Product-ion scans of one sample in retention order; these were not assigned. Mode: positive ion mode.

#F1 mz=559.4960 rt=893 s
80.950	197
83.050	272
178.096	225
295.160	478
474.239	206
478.204	281
519.424	999
519.448	975
520.285	197
530.052	225

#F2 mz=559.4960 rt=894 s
165.933	140
224.141	126
263.976	140
271.056	168
497.242	182
519.440	999
520.463	126
559.493	841

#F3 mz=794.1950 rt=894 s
247.977	108
312.328	81
455.091	104
662.449	142
747.113	111
749.396	84
756.102	77
777.365	108
784.498	111
794.195	999

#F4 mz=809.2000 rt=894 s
301.080	92
537.440	216
722.461	72
725.251	76
795.800	80
809.188	331
809.208	999

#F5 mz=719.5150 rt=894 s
310.275	436
373.256	381
441.297	999
477.309	509
548.359	454
576.027	472
679.442	436
689.926	436
701.584	636
703.717	381

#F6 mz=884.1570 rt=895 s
239.033	61
521.108	58
554.872	58
583.283	67
647.232	64
799.684	58
842.065	72
845.571	75
867.174	81
884.170	999

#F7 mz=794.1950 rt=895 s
191.133	83
269.242	103
331.220	91
429.285	83
431.287	60
436.296	68
509.381	60
546.373	57
584.118	117
794.195	999

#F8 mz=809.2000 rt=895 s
197.145	49
274.172	63
305.158	47
370.804	56
470.306	54
487.328	58
677.445	70
729.667	49
787.764	67
809.205	999

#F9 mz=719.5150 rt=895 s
131.067	167
281.267	999
301.073	158
322.967	158
403.315	200
520.396	450
545.452	208
556.377	383
657.593	175
674.453	167

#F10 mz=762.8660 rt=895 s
157.105	529
157.122	744
281.254	509
299.059	646
325.224	803
331.228	940
364.995	999
380.755	862
583.383	568
660.592	529

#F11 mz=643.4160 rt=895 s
117.964	104
177.115	90
277.105	86
309.179	86
526.364	76
546.369	79
572.065	100
625.508	104
626.587	138
643.425	999

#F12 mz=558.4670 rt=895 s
223.877	500
269.033	624
305.173	999
375.354	589
405.368	428
425.296	589
498.378	446
518.459	446
519.458	678
541.432	642

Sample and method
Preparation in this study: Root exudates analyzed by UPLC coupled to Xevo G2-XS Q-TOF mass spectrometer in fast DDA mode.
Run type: pooled QC
Data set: CoverCrop RootExudates LCMS/MS DDA
Accession: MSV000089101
